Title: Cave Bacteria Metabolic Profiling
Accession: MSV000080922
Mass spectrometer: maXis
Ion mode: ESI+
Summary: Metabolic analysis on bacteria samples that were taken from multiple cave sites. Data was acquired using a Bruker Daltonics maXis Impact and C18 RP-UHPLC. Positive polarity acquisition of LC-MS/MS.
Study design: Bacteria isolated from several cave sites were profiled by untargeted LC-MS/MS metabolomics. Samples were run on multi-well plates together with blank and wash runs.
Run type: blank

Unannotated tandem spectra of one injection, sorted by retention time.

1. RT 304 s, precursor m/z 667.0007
n          m/z        Intensity
1          622.0219   999
2          539.9972   159
3          623.0302   154
4          559.0043   82
5          412.9297   62
6          129.0982   60
7          565.2345   54
8          475.9894   51
9          548.9736   50
10         310.1854   49

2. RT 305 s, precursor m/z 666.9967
n          m/z        Intensity
1          622.0286   999
2          623.0223   282
3          579.7401   111
4          602.0136   84
5          467.3753   77
6          540.0060   76
7          225.2237   75
8          615.0074   71
9          478.0036   69
10         177.0430   68

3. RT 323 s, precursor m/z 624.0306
n          m/z        Intensity
1          622.0285   999
2          540.0043   108
3          477.9876   46
4          558.0148   38
5          393.9685   24
6          475.9917   24
7          624.0327   24
8          455.9853   22

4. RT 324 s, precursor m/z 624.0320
n          m/z        Intensity
1          622.0290   999
2          540.0043   120
3          477.9879   48
4          558.0150   39
5          393.9690   31
6          475.9916   30
7          455.9861   28
8          624.0334   23

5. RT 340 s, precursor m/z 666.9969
n          m/z        Intensity
1          622.0262   999
2          115.0527   181
3          423.2163   173
4          623.0250   157
5          427.1059   153
6          369.1473   151
7          130.0553   149
8          570.2504   149
9          136.0716   146
10         172.0587   146

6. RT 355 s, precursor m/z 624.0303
n          m/z        Intensity
1          622.0290   999
2          540.0056   116
3          477.9878   50
4          558.0158   42
5          475.9919   33
6          393.9693   28
7          624.0328   27
8          455.9859   26
9          413.9737   25
10         331.9524   21

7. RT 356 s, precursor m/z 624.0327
n          m/z        Intensity
1          622.0294   999
2          540.0047   134
3          477.9886   50
4          558.0140   46
5          475.9923   33
6          393.9689   28
7          455.9868   26
8          415.9717   24
9          624.0328   23
10         413.9751   21

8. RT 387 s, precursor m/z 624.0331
n          m/z        Intensity
1          622.0292   999
2          540.0052   128
3          477.9893   60
4          558.0157   47
5          624.0332   31
6          475.9918   31
7          393.9697   31
8          415.9707   27
9          413.9767   25
10         455.9853   24

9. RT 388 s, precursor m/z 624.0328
n          m/z        Intensity
1          622.0294   999
2          540.0053   126
3          477.9889   59
4          558.0144   48
5          475.9931   41
6          393.9688   38
7          415.9724   30
8          455.9865   27
9          624.0312   26
10         413.9756   24

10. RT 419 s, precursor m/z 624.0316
n          m/z        Intensity
1          622.0288   999
2          540.0046   124
3          477.9881   63
4          558.0147   61
5          455.9863   41
6          393.9712   40
7          475.9929   33
8          624.0323   31
9          413.9768   29
10         331.9550   28

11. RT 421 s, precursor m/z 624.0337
n          m/z        Intensity
1          622.0293   999
2          540.0060   133
3          477.9885   54
4          558.0153   43
5          393.9697   37
6          624.0312   33
7          475.9935   32
8          455.9872   28
9          413.9755   22

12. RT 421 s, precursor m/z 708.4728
n          m/z        Intensity
1          523.4706   999
2          524.4727   356
3          185.9921   136
4          401.2069   128
5          299.2634   123
6          167.9811   99
7          525.4644   86
8          523.3578   82
9          300.2568   81
10         312.2579   81

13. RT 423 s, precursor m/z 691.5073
n          m/z        Intensity
1          549.4843   999
2          550.4857   409
3          109.1003   148
4          689.5134   120
5          251.2352   105
6          413.2649   99
7          325.2738   95
8          551.4960   93
9          233.2290   74
10         547.4521   63

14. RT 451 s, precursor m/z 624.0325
n          m/z        Intensity
1          622.0291   999
2          540.0050   145
3          477.9886   58
4          558.0143   53
5          393.9708   45
6          475.9921   36
7          455.9839   36
8          624.0353   30
9          413.9762   28
10         541.0078   22

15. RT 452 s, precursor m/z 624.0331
n          m/z        Intensity
1          622.0288   999
2          540.0053   145
3          477.9879   71
4          558.0159   54
5          393.9690   43
6          475.9931   38
7          455.9857   32
8          624.0300   31
9          415.9724   29
10         331.9524   24

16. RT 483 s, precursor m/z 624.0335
n          m/z        Intensity
1          622.0289   999
2          540.0050   121
3          477.9879   55
4          393.9683   42
5          558.0144   38
6          455.9854   28
7          624.0323   27
8          475.9929   26
9          415.9711   21

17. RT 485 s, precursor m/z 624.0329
n          m/z        Intensity
1          622.0290   999
2          540.0046   137
3          477.9881   59
4          558.0138   52
5          475.9916   35
6          624.0314   34
7          393.9690   29
8          455.9854   28
9          415.9712   26
10         413.9761   26

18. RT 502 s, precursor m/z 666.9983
n          m/z        Intensity
1          622.0262   999
2          623.0227   197
3          602.0236   139
4          624.0335   135
5          331.2091   124
6          524.2851   105
7          367.6554   101
8          270.1400   99
9          291.1483   99
10         431.4217   95

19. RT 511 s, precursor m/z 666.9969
n          m/z        Intensity
1          622.0266   999
2          623.0367   224
3          540.0421   215
4          331.2166   196
5          460.1068   160
6          315.2011   158
7          519.9944   156
8          223.1432   149
9          396.7249   149
10         244.1077   140

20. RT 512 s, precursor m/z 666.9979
n          m/z        Intensity
1          622.0245   999
2          623.0237   388
3          492.5168   250
4          303.0468   240
5          301.0396   225
6          331.9948   194
7          460.1324   187
8          371.8598   184
9          517.0010   175
10         254.9810   170

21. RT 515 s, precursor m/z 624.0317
n          m/z        Intensity
1          622.0287   999
2          540.0046   112
3          477.9877   48
4          558.0150   39
5          393.9675   37
6          475.9903   34
7          455.9846   24
8          624.0332   23
9          413.9754   23

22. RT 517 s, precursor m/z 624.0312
n          m/z        Intensity
1          622.0291   999
2          540.0044   117
3          477.9872   55
4          558.0150   47
5          393.9698   39
6          455.9866   33
7          475.9919   32
8          415.9699   25
9          413.9749   23
10         331.9532   21

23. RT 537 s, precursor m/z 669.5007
n          m/z        Intensity
1          622.0251   999
2          602.0239   193
3          540.0106   153
4          623.0351   142
5          125.9980   116
6          331.9477   115
7          372.3621   101
8          409.4471   100
9          371.9709   90
10         520.9723   90

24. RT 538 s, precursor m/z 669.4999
n          m/z        Intensity
1          622.0272   999
2          623.0300   672
3          602.0107   310
4          395.9848   235
5          493.8277   195
6          401.0122   182
7          580.9896   182
8          637.9869   165
9          331.9560   162
10         398.2625   160

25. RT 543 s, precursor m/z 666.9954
n          m/z        Intensity
1          622.0289   999
2          623.0316   246
3          539.9981   147
4          477.9919   119
5          621.9225   93
6          354.0549   87
7          264.9444   81
8          538.0187   80
9          602.0179   75
10         619.6196   74

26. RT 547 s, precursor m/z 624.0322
n          m/z        Intensity
1          622.0288   999
2          540.0045   121
3          477.9879   47
4          558.0153   39
5          475.9917   27
6          624.0299   25
7          455.9863   25
8          393.9693   24
9          413.9753   23

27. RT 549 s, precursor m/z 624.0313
n          m/z        Intensity
1          622.0289   999
2          540.0048   114
3          477.9877   53
4          558.0140   41
5          455.9869   34
6          475.9915   30
7          393.9700   29
8          624.0316   23
9          331.9522   23
10         415.9706   21

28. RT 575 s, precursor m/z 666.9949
n          m/z        Intensity
1          622.0242   999
2          623.0303   226
3          121.0518   150
4          366.8935   139
5          425.1270   137
6          558.0143   135
7          624.0251   134
8          343.0891   121
9          255.0635   116
10         285.2162   116

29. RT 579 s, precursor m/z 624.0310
n          m/z        Intensity
1          622.0288   999
2          540.0049   114
3          477.9877   46
4          558.0151   38
5          475.9920   29
6          393.9696   25
7          455.9852   24
8          413.9750   21

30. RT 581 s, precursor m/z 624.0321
n          m/z        Intensity
1          622.0292   999
2          540.0042   112
3          477.9870   57
4          558.0150   43
5          393.9684   33
6          475.9909   28
7          455.9867   26
8          413.9738   23
9          624.0324   22
10         415.9712   20
